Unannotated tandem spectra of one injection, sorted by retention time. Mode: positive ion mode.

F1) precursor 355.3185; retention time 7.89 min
75.0253 [18] 77.0071 [13] 95.0155 [37] 117.0738 [19] 131.0895 [36]
132.0924 [7] 135.0854 [8] 147.0762 [8] 149.0938 [7] 313.2933 [17]
331.3029 [100] 332.3099 [24] 349.3149 [17] 353.2823 [15]

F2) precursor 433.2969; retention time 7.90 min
98.9823 [7] 194.9947 [16] 197.0109 [27] 213.0092 [23] 214.0088 [7]
214.9861 [16] 229.0021 [28] 230.0056 [8] 231.0168 [9] 232.9983 [12]
247.0097 [14] 267.0942 [6] 281.1004 [10] 433.2966 [100]

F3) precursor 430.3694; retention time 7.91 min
171.0137 [48] 178.9999 [64] 180.9765 [24] 182.9919 [29] 194.9987 [39]
197.0117 [54] 198.9883 [52] 213.0065 [94] 214.9861 [75] 229.0022 [67]
231.0170 [48] 232.9998 [27] 247.0136 [100] 267.0921 [31]

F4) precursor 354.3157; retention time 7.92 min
75.0257 [8] 79.0193 [5] 95.0152 [9] 117.0711 [10] 121.0683 [5]
131.0893 [9] 147.0829 [7] 149.0987 [5] 313.2946 [23] 314.2970 [7]
331.3028 [100] 332.3062 [21] 349.3134 [20] 354.3197 [64]

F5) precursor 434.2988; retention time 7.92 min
194.9956 [21] 197.0101 [44] 198.9907 [33] 213.0056 [84] 214.0082 [19]
214.9850 [30] 217.0027 [22] 229.0009 [100] 231.0164 [37] 232.9981 [20]
247.0116 [85] 267.0903 [28] 281.1075 [25] 434.3036 [79]

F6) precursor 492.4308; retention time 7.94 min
121.0130 [15] 139.0381 [10] 155.0226 [16] 157.1221 [11] 169.0347 [10]
171.0142 [23] 250.2592 [11] 313.2784 [11] 371.3121 [10] 459.8191 [11]
475.4002 [100] 476.4057 [67] 477.4019 [25] 489.3412 [11]

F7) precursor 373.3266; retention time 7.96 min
97.1019 [5] 119.0848 [6] 225.1724 [6] 233.1880 [6] 272.3022 [7]
285.0159 [4] 303.0287 [4] 313.2873 [6] 331.3097 [4] 341.3018 [6]
355.3214 [6] 356.0718 [10] 371.3243 [4] 373.3276 [100]

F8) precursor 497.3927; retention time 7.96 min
87.0425 [11] 113.0622 [11] 135.0835 [8] 155.0186 [19] 171.0169 [17]
241.8926 [10] 337.2908 [8] 344.0161 [9] 475.3962 [10] 476.4097 [14]
494.3172 [11] 494.5721 [100] 495.2835 [9] 495.5688 [91]

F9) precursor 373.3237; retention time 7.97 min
75.0276 [6] 123.1203 [8] 163.1062 [6] 171.0308 [8] 181.1945 [6]
218.1095 [6] 233.2100 [6] 285.2950 [6] 299.2626 [5] 331.2979 [14]
341.3173 [7] 355.3143 [9] 356.0743 [7] 373.3256 [100]

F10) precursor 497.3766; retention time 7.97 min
149.1385 [7] 171.0138 [15] 171.0425 [9] 247.0014 [6] 442.3234 [6]
475.4100 [21] 476.4041 [10] 477.4004 [13] 494.3402 [9] 494.5676 [75]
495.3589 [9] 495.3940 [7] 495.5705 [48] 497.3772 [100]

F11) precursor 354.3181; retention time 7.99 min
75.0255 [5] 77.0043 [8] 95.0151 [17] 111.1151 [4] 113.0248 [5]
117.0729 [10] 131.0896 [19] 147.0836 [11] 313.2919 [38] 314.2939 [11]
331.3029 [100] 332.3071 [31] 349.3107 [18] 354.3189 [65]

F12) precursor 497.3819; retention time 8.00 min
117.0925 [5] 137.0028 [6] 152.9962 [7] 171.0124 [12] 229.0033 [8]
239.1061 [7] 247.0098 [6] 270.9547 [7] 336.1464 [6] 375.2545 [6]
494.5679 [76] 495.3272 [7] 495.5701 [61] 497.3813 [100]

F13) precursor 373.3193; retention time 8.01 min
79.0004 [5] 81.0719 [7] 85.0963 [7] 149.1298 [6] 191.1200 [8]
251.1454 [7] 265.0208 [5] 285.0545 [8] 299.0651 [6] 301.0588 [7]
330.3148 [8] 332.3307 [6] 354.3083 [7] 373.3217 [100]

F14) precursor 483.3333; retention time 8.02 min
117.0876 [7] 161.1146 [7] 163.0001 [6] 170.0796 [7] 171.0143 [7]
284.3002 [8] 422.1813 [6] 424.1636 [6] 464.3916 [6] 465.3741 [6]
466.3772 [9] 480.5284 [14] 481.3497 [8] 483.3284 [100]

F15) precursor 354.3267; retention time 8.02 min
75.0256 [34] 77.0053 [24] 79.0223 [10] 95.0154 [18] 117.0709 [17]
131.0879 [31] 135.0829 [12] 147.0824 [16] 149.1009 [12] 313.2938 [34]
314.2957 [18] 331.3014 [100] 332.3055 [22] 349.3164 [13]

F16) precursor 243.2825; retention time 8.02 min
85.1011 [73] 97.1024 [26] 107.0827 [13] 127.1507 [15] 139.1510 [15]
226.2155 [15] 243.2863 [100]

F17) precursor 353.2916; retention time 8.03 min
75.0256 [13] 77.0063 [12] 79.0206 [10] 93.0342 [11] 95.0153 [12]
107.0520 [5] 115.0592 [5] 117.0736 [9] 131.0893 [12] 135.0816 [5]
313.2939 [30] 331.3036 [100] 332.3057 [27] 349.3132 [16]

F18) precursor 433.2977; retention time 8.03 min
180.9795 [12] 194.9972 [11] 197.0117 [42] 198.9912 [14] 210.9909 [11]
213.0064 [26] 214.9842 [17] 217.0002 [10] 229.0013 [29] 231.0110 [9]
232.9955 [11] 247.0106 [27] 267.0902 [8] 433.2995 [100]

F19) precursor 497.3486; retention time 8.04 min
137.0103 [9] 149.0728 [6] 159.0169 [6] 183.0474 [6] 355.9989 [7]
393.2449 [6] 455.3246 [9] 476.4040 [15] 477.3927 [13] 494.5654 [90]
495.3582 [6] 495.5166 [7] 495.5654 [31] 497.3463 [100]

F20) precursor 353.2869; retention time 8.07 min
77.0061 [5] 79.0210 [5] 95.0167 [8] 107.0526 [4] 117.0731 [8]
131.0903 [8] 147.0842 [7] 313.2941 [22] 331.3028 [100] 332.3076 [17]
333.3040 [5] 349.3133 [19] 353.2819 [27]

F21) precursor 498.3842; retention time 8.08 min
87.0427 [13] 99.0442 [10] 103.0360 [11] 122.0141 [10] 151.0898 [11]
155.0095 [16] 163.1452 [17] 171.0137 [24] 248.9045 [10] 426.1253 [14]
465.8769 [14] 475.4020 [20] 495.5709 [81] 498.3843 [100]

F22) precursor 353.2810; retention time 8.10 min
75.0262 [9] 77.0049 [9] 93.0381 [7] 95.0143 [14] 117.0722 [14]
131.0880 [13] 135.0832 [7] 295.2863 [6] 313.2939 [20] 331.3040 [100]
332.3080 [16] 349.3120 [31] 350.3190 [6] 353.2813 [25]

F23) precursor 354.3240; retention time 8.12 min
75.0250 [9] 77.0049 [10] 93.0361 [7] 95.0164 [24] 131.0888 [14]
147.0831 [7] 149.0972 [8] 295.2856 [6] 313.2938 [22] 331.3021 [100]
332.3054 [24] 349.3147 [20] 350.3153 [13] 354.3189 [55]

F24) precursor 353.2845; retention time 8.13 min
75.0269 [8] 77.0054 [5] 93.0364 [6] 95.0164 [10] 117.0757 [6]
135.0840 [9] 147.0851 [5] 295.2809 [5] 313.2899 [20] 331.3025 [100]
332.3026 [19] 349.3122 [19] 350.3161 [7] 353.2831 [41]

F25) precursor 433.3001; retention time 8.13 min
180.9798 [8] 194.9958 [12] 196.9804 [7] 197.0131 [38] 198.0095 [10]
198.9886 [17] 213.0057 [34] 214.9873 [15] 215.0172 [11] 229.0025 [26]
232.9966 [12] 247.0102 [22] 267.0903 [10] 433.3002 [100]

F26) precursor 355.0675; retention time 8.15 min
75.0226 [9] 77.0053 [16] 93.0376 [19] 95.0159 [27] 99.0633 [11]
117.0728 [32] 131.0897 [24] 145.1020 [8] 313.2960 [17] 314.2924 [14]
331.3038 [100] 332.3023 [20] 349.3159 [12] 353.2818 [60]

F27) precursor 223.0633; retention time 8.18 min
135.0424 [17] 149.1326 [33] 153.9605 [12] 155.9774 [18] 178.9686 [18]
180.0674 [22] 180.9775 [19] 191.0047 [17] 198.9692 [16] 200.9720 [64]
205.1915 [14] 209.0120 [37] 214.9870 [28] 223.0597 [100]

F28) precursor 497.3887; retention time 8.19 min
121.0631 [8] 173.0121 [13] 215.1571 [7] 229.1935 [8] 355.1037 [7]
376.7742 [7] 377.1884 [8] 391.3017 [11] 403.8109 [8] 469.8357 [7]
475.3929 [13] 494.5624 [100] 495.3404 [8] 495.5670 [44]

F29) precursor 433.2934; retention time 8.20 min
178.9996 [7] 194.9967 [13] 196.9759 [10] 197.0114 [24] 198.9928 [23]
213.0073 [23] 214.9847 [20] 229.0020 [30] 231.0154 [10] 232.9936 [8]
247.0124 [16] 267.0865 [8] 431.3734 [7] 433.2984 [100]

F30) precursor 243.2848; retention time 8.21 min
84.0873 [10] 85.1025 [15] 120.0844 [6] 137.0975 [11] 149.9666 [11]
200.0972 [8] 226.2178 [10] 243.2854 [100]

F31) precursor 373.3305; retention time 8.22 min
161.1422 [33] 197.2328 [21] 268.9789 [22] 285.0124 [49] 299.0580 [21]
303.9732 [20] 311.2906 [36] 327.2061 [30] 331.3030 [28] 355.0768 [100]
355.2274 [34] 355.3119 [34] 356.0768 [28] 356.3224 [23]

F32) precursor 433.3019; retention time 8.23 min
164.9836 [6] 180.9788 [6] 194.9954 [9] 197.0122 [18] 198.9930 [11]
210.9943 [5] 213.0081 [19] 214.9855 [8] 217.0045 [9] 229.0008 [21]
232.9971 [9] 247.0124 [16] 267.0909 [10] 433.2989 [100]

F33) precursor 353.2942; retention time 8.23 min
75.0257 [7] 77.0048 [8] 93.0357 [5] 95.0144 [6] 117.0721 [8]
129.0684 [6] 135.0834 [4] 147.0809 [5] 149.0957 [6] 313.2951 [21]
314.2889 [4] 331.3028 [100] 332.3103 [20] 349.3127 [24]

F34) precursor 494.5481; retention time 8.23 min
89.0573 [15] 111.0789 [15] 121.0049 [14] 123.1144 [15] 139.0046 [23]
155.0194 [44] 171.0155 [82] 214.0077 [14] 223.1234 [20] 240.1169 [23]
393.3359 [24] 475.4052 [100] 476.4069 [78] 478.4196 [14]

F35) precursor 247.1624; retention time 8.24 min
109.1022 [9] 110.0703 [8] 124.0868 [100] 124.1512 [4] 125.0837 [11]
126.9593 [6] 149.0878 [9] 157.0987 [9] 165.1158 [10] 184.1757 [7]
189.1612 [5] 203.1334 [6] 206.1417 [14] 247.1645 [35]

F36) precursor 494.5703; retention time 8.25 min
97.1063 [6] 137.0109 [9] 155.0212 [12] 171.0168 [16] 172.0085 [7]
221.1094 [5] 223.1180 [7] 293.3035 [6] 391.3071 [6] 392.3158 [5]
475.4014 [38] 476.4071 [17] 477.3931 [8] 494.5681 [100]

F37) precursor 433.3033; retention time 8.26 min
197.0120 [23] 198.9908 [15] 210.9896 [6] 213.0071 [25] 214.0065 [6]
214.9871 [10] 217.0011 [6] 229.0014 [19] 231.0161 [6] 232.9988 [10]
247.0123 [16] 267.0912 [7] 281.1046 [9] 433.2975 [100]

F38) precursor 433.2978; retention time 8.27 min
180.9803 [5] 194.9966 [11] 197.0125 [32] 198.9924 [12] 213.0057 [28]
214.0044 [9] 214.9862 [16] 229.0009 [23] 229.9979 [5] 231.0188 [8]
232.9938 [12] 247.0119 [14] 248.0113 [5] 433.2977 [100]

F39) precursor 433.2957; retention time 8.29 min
194.9971 [6] 197.0128 [24] 198.9903 [13] 213.0068 [33] 214.9856 [13]
217.0042 [6] 229.0019 [19] 230.0031 [5] 231.0169 [5] 232.9968 [10]
247.0113 [23] 267.0905 [6] 281.1056 [5] 433.2981 [100]

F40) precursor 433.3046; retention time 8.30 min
194.9963 [10] 197.0108 [22] 198.9952 [8] 213.0049 [19] 214.0055 [6]
214.9866 [11] 229.0015 [19] 230.0039 [6] 231.0165 [10] 232.9955 [9]
247.0119 [13] 267.0902 [5] 281.1054 [7] 433.2988 [100]

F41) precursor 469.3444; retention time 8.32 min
125.1018 [21] 137.0104 [13] 171.0144 [17] 208.9157 [11] 213.0100 [17]
227.1475 [15] 229.0107 [14] 239.1112 [15] 302.0892 [11] 386.2031 [11]
422.3665 [31] 466.3747 [14] 466.5323 [100] 467.5370 [84]

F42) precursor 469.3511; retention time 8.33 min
171.0178 [17] 189.0111 [5] 196.9565 [5] 213.0082 [6] 213.7899 [7]
228.1109 [5] 239.1140 [6] 379.2961 [5] 425.1922 [5] 453.4222 [5]
466.4657 [5] 466.5426 [35] 467.5333 [33] 469.3513 [100]

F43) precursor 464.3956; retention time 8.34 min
81.0683 [56] 177.1097 [50] 183.0641 [62] 198.9937 [67] 207.0380 [71]
226.8991 [79] 227.0371 [52] 272.9665 [58] 297.0848 [58] 358.8378 [52]
419.3081 [100] 447.4019 [54] 462.3791 [73] 464.4001 [65]

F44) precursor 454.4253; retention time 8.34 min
138.1232 [11] 155.0202 [14] 166.1245 [13] 171.0176 [8] 184.1325 [49]
214.9805 [7] 239.1138 [12] 270.3193 [31] 271.3192 [13] 408.4154 [16]
409.4215 [16] 436.4181 [91] 437.4219 [25] 454.4209 [100]

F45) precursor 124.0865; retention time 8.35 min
83.0573 [2] 124.0875 [100]

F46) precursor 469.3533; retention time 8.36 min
131.0831 [7] 133.0901 [10] 137.0071 [7] 153.1293 [10] 171.0134 [11]
173.0976 [10] 207.1398 [7] 207.9443 [8] 341.2411 [6] 466.5342 [100]
467.3758 [10] 467.4923 [7] 467.5343 [65] 469.3504 [65]

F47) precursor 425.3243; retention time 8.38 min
140.9602 [8] 167.0542 [5] 184.0650 [6] 201.1090 [5] 227.1396 [5]
233.1802 [5] 313.8062 [7] 314.1190 [5] 351.2659 [5] 391.0326 [4]
408.3828 [4] 423.2408 [8] 423.3730 [4] 425.3257 [100]

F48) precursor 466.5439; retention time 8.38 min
85.1005 [54] 113.1358 [82] 171.0185 [74] 226.0528 [85] 228.2092 [56]
247.0913 [67] 249.1783 [56] 302.0615 [92] 355.1942 [100] 377.2778 [69]
407.2067 [69] 426.0609 [74] 448.4208 [59] 464.3872 [77]

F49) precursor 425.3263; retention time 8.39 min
85.0296 [6] 149.0413 [5] 168.0584 [7] 203.1243 [5] 213.0961 [9]
221.2404 [8] 224.1278 [8] 233.1711 [6] 282.2743 [5] 343.7736 [9]
346.2028 [8] 347.2802 [6] 347.9757 [5] 425.3251 [100]

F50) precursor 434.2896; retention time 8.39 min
98.9847 [33] 179.0026 [30] 194.9953 [36] 197.0101 [81] 198.9922 [46]
210.9912 [33] 213.0068 [100] 214.0069 [31] 214.9869 [75] 229.0019 [92]
230.0011 [31] 247.0125 [71] 248.0117 [27] 267.0923 [35]

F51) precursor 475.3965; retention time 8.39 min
137.0086 [34] 153.0036 [26] 155.0169 [23] 171.0134 [100] 213.0103 [23]
214.9987 [14] 247.0097 [15] 391.3038 [16] 419.1964 [16] 433.2953 [23]
434.2994 [24] 473.2524 [15] 473.2909 [21] 475.4006 [45]

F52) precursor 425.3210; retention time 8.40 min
87.0474 [7] 126.0527 [7] 137.1256 [6] 177.1656 [6] 196.1302 [9]
223.1284 [6] 242.2910 [6] 251.2022 [6] 319.3097 [9] 319.9090 [5]
379.2957 [7] 383.1914 [6] 423.2014 [6] 425.3256 [100]

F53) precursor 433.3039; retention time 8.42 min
164.9857 [12] 182.9972 [9] 194.9957 [19] 197.0126 [30] 198.9923 [14]
213.0063 [46] 214.0042 [13] 214.9849 [22] 217.0002 [9] 229.0022 [19]
232.9991 [13] 247.0124 [34] 281.1054 [23] 433.2997 [100]

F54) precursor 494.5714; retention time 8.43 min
95.0832 [3] 99.0792 [2] 161.1300 [3] 195.1171 [3] 222.8684 [2]
236.1349 [3] 272.2555 [2] 407.3869 [3] 433.2832 [3] 433.4648 [4]
435.2743 [3] 492.2575 [2] 492.5506 [5] 494.5659 [100]

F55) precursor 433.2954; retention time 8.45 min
179.0013 [9] 194.9962 [14] 197.0102 [34] 198.9910 [13] 210.9905 [9]
213.0070 [45] 214.0097 [8] 214.9861 [16] 217.0006 [7] 229.0009 [33]
231.0186 [9] 232.9964 [17] 247.0095 [17] 433.2986 [100]

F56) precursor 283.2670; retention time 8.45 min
81.0694 [100] 83.0465 [50] 83.0858 [42] 129.1045 [52] 242.2822 [58]
246.2985 [63] 281.2462 [63] 281.2750 [75]

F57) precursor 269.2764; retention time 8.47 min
79.0542 [97] 83.0854 [100] 85.1066 [97] 123.1101 [59] 125.1326 [69]
139.1484 [59] 155.9722 [51] 159.1568 [54] 178.9908 [72] 208.1336 [51]
209.1918 [54] 211.0634 [51] 229.1257 [87] 254.0706 [59]

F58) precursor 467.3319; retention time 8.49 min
89.0579 [30] 125.1338 [13] 128.0796 [23] 151.0795 [15] 161.0949 [11]
169.1921 [14] 183.1014 [13] 203.0293 [11] 267.1442 [11] 295.2189 [11]
345.6994 [11] 405.2285 [14] 407.2947 [11] 467.3321 [100]

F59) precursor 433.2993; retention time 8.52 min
180.9827 [5] 197.0111 [17] 198.9876 [7] 210.9897 [6] 213.0061 [16]
214.9861 [9] 229.0011 [16] 229.9984 [5] 231.0193 [6] 247.0122 [16]
267.0901 [8] 281.1029 [7] 282.1031 [5] 433.2985 [100]

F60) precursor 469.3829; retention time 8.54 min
145.0659 [7] 153.0032 [6] 161.0831 [6] 239.1099 [14] 270.3150 [8]
319.3706 [7] 459.2658 [7] 466.5372 [100] 467.1154 [8] 467.2564 [10]
467.3278 [27] 467.3572 [18] 467.5354 [65] 469.3839 [55]

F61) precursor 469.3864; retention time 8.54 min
95.0148 [5] 135.1192 [6] 156.0212 [4] 171.0133 [9] 172.0146 [8]
239.1563 [5] 303.2542 [5] 451.3230 [6] 466.3752 [5] 466.5350 [100]
467.2574 [12] 467.3364 [38] 467.5420 [49] 469.3891 [64]

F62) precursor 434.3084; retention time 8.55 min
180.9806 [27] 194.9953 [23] 197.0108 [85] 198.9927 [40] 213.0062 [100]
214.9874 [40] 217.0008 [24] 229.0032 [75] 230.0037 [23] 231.0163 [27]
232.9966 [33] 247.0113 [53] 267.0910 [24] 281.1064 [19]

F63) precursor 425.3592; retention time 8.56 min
85.1030 [7] 87.0455 [14] 133.0746 [10] 135.1187 [8] 146.0434 [9]
175.1325 [8] 223.1817 [7] 345.2295 [10] 349.1606 [8] 376.1894 [10]
392.1012 [9] 423.2155 [10] 423.3770 [16] 425.3568 [100]

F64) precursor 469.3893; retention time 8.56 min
171.1360 [8] 179.0526 [10] 191.1390 [9] 207.0942 [8] 239.1165 [17]
267.1383 [8] 402.7406 [8] 407.3036 [15] 466.5353 [99] 467.3322 [12]
467.3831 [11] 467.4213 [8] 467.5396 [100] 469.3891 [95]

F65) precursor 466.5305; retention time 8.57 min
117.0564 [5] 133.0853 [5] 184.1252 [4] 186.0898 [4] 191.0600 [5]
195.0509 [4] 223.1176 [6] 224.0663 [4] 226.0438 [4] 227.2065 [4]
302.0731 [4] 343.9978 [5] 433.3083 [8] 466.5344 [100]

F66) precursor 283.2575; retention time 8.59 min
81.0735 [89] 85.0285 [100] 85.1040 [86] 93.0709 [89] 94.0718 [89]
97.0643 [76] 108.0859 [51] 142.1203 [84] 145.9801 [73] 193.1731 [89]
228.1966 [65]

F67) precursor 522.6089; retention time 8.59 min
141.1649 [48] 176.1311 [43] 213.0486 [52] 225.0500 [100] 225.0768 [39]
301.0520 [58] 308.8255 [36] 368.3303 [36] 382.7191 [42] 385.8454 [40]
445.3640 [45] 467.3980 [40] 505.4070 [43] 508.4153 [36]

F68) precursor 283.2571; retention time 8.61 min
86.0982 [52] 88.0732 [64] 123.1125 [75] 135.1148 [50] 167.1418 [73]
168.0880 [64] 178.0969 [43] 228.8950 [70] 233.8972 [43] 240.2696 [39]
242.2852 [100] 251.0846 [45] 264.2617 [52] 266.2592 [61]

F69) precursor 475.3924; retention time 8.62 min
139.0250 [26] 171.0130 [92] 172.0130 [22] 197.0120 [32] 215.0091 [21]
218.0049 [26] 229.0048 [36] 239.1107 [34] 391.3074 [24] 433.2972 [100]
434.2992 [32] 435.2963 [22] 473.3052 [22] 473.3481 [24]

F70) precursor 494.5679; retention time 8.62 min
85.1012 [2] 98.9821 [2] 137.1337 [2] 171.0138 [9] 177.1374 [2]
269.2961 [2] 270.3146 [3] 270.9972 [2] 377.1712 [2] 413.8883 [2]
453.3547 [2] 475.4029 [3] 475.4458 [2] 494.5690 [100]

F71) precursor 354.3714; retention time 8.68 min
79.0225 [97] 97.1005 [69] 151.9625 [89] 173.0928 [94] 175.1343 [83]
251.1198 [51] 284.3077 [63] 285.2961 [63] 307.9112 [69] 310.3043 [60]
330.2295 [100] 331.0209 [54] 335.2810 [97] 338.3416 [63]

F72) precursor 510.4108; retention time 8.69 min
146.1112 [6] 173.1119 [8] 191.0991 [6] 203.1124 [8] 223.1938 [6]
240.0054 [8] 254.2434 [8] 260.9664 [6] 279.1565 [6] 283.2664 [14]
389.2910 [6] 508.2477 [6] 508.3256 [12] 508.5821 [100]

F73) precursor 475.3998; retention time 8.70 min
152.9998 [17] 155.0195 [25] 156.0211 [14] 171.0141 [57] 197.0114 [14]
213.0076 [21] 229.0064 [18] 239.1154 [16] 267.0914 [21] 433.2975 [48]
434.2992 [43] 435.2931 [17] 473.3185 [25] 475.4010 [100]

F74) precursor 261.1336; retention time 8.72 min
118.9433 [7] 153.0032 [5] 224.1788 [5] 231.0300 [4] 261.1309 [100]

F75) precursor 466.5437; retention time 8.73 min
109.1056 [51] 128.1529 [63] 157.1319 [70] 203.0447 [56] 204.0404 [67]
223.0609 [58] 239.1357 [53] 247.0140 [54] 267.1491 [100] 314.2700 [56]
365.1475 [53] 371.1194 [61] 396.2336 [84] 451.3537 [54]

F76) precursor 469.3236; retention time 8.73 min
110.0541 [7] 169.0391 [5] 204.0393 [6] 284.8077 [5] 286.2078 [6]
449.2844 [7] 449.3998 [5] 463.9167 [5] 466.4735 [6] 466.5330 [100]
467.2838 [6] 467.3721 [10] 467.5401 [84] 469.3247 [10]

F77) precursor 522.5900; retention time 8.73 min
113.1348 [35] 115.0737 [33] 139.1158 [47] 152.9984 [36] 190.8975 [39]
193.0812 [31] 210.0313 [34] 217.1914 [30] 243.2741 [30] 345.7567 [36]
414.8262 [38] 419.2446 [30] 451.8376 [31] 520.5790 [100]

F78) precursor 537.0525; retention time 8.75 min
81.0313 [25] 137.1105 [13] 186.1207 [12] 191.1869 [12] 202.1545 [16]
216.9820 [15] 233.1715 [12] 237.0894 [17] 281.2963 [20] 282.2780 [100]
283.2701 [15] 299.3104 [14] 389.2461 [12] 535.3690 [16]

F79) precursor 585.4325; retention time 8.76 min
81.0307 [4] 155.1005 [5] 167.0380 [5] 178.1095 [7] 262.1974 [5]
288.7981 [8] 381.0317 [4] 430.3789 [4] 483.2339 [5] 532.1995 [4]
558.0226 [7] 582.5832 [5] 583.3378 [5] 585.4329 [100]

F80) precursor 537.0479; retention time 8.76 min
87.0425 [31] 95.0880 [10] 117.0939 [23] 133.0835 [23] 233.1794 [14]
281.3001 [21] 282.2809 [100] 283.2768 [26] 291.2206 [16] 299.2009 [11]
299.3081 [17] 311.2112 [10] 535.3412 [15] 535.3806 [19]

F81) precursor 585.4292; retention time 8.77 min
81.0351 [4] 99.0810 [5] 173.9491 [5] 175.1303 [7] 185.1594 [4]
204.1526 [4] 287.9522 [5] 323.3200 [4] 558.0220 [9] 568.5074 [4]
582.3749 [13] 582.8642 [6] 583.5265 [4] 585.4337 [100]

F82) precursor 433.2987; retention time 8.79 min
98.9836 [7] 194.9955 [5] 197.0110 [16] 198.0109 [4] 198.9906 [8]
213.0069 [15] 214.9846 [11] 217.0043 [4] 229.0010 [17] 230.0012 [5]
232.9971 [9] 247.0114 [11] 281.1054 [6] 433.2987 [100]

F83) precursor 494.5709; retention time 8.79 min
89.0616 [3] 100.9893 [2] 123.1191 [2] 149.0938 [2] 151.0749 [2]
171.0104 [2] 175.1158 [2] 187.0370 [2] 210.0488 [3] 258.9716 [2]
376.3035 [2] 435.3611 [2] 475.4011 [4] 494.5656 [100]

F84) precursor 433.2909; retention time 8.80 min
98.9832 [22] 180.9789 [18] 194.9963 [26] 197.0119 [100] 198.0119 [20]
198.9909 [63] 213.0054 [80] 214.9859 [45] 229.0005 [83] 232.9984 [38]
247.0129 [60] 248.0128 [19] 267.0885 [32] 281.1058 [25]

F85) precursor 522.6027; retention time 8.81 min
131.0348 [3] 190.8997 [4] 225.0483 [4] 236.1130 [3] 236.2212 [3]
304.0607 [3] 324.2903 [2] 390.8104 [4] 401.1276 [5] 425.3181 [3]
508.4460 [4] 509.3723 [3] 520.5895 [6] 522.5970 [100]

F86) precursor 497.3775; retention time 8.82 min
155.0192 [7] 171.0152 [12] 475.3979 [17] 476.4130 [4] 494.5652 [100]
495.5706 [60] 497.3828 [53]

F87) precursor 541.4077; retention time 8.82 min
87.0429 [6] 208.2155 [7] 210.0153 [6] 223.0689 [7] 282.2787 [8]
283.2864 [6] 284.2946 [10] 311.2942 [8] 312.3002 [5] 380.2509 [5]
538.5267 [7] 538.5605 [7] 539.4082 [6] 541.4115 [100]

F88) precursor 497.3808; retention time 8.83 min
87.0435 [4] 171.0146 [11] 270.3169 [4] 475.4001 [15] 476.4091 [7]
494.5668 [100] 495.5714 [45] 497.3810 [65]

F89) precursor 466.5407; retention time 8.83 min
111.0408 [88] 121.0625 [85] 121.0984 [97] 134.1056 [88] 141.1689 [88]
183.2142 [79] 205.2008 [88] 222.1458 [94] 252.8675 [85] 287.1622 [88]
311.1631 [97] 351.2087 [94] 409.1642 [79] 463.3860 [100]

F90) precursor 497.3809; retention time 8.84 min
87.0430 [5] 171.0142 [17] 223.1278 [7] 475.4006 [24] 476.4055 [9]
494.5674 [100] 495.5675 [41] 497.3839 [63]

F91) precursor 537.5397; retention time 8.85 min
99.0817 [17] 117.0911 [20] 166.0944 [14] 233.0015 [15] 254.2468 [18]
282.2803 [100] 283.2782 [23] 285.0013 [18] 299.3059 [13] 310.3102 [27]
347.2478 [11] 475.3985 [14] 477.3068 [15] 537.5355 [76]

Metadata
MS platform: maXis
Study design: Untargeted LC-MS/MS metabolomics of fecal swab samples from a large citizen-science human gut cohort.
Run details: run type: blank
Data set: AmericanGut3K dataset
Tags: Fecal
MassIVE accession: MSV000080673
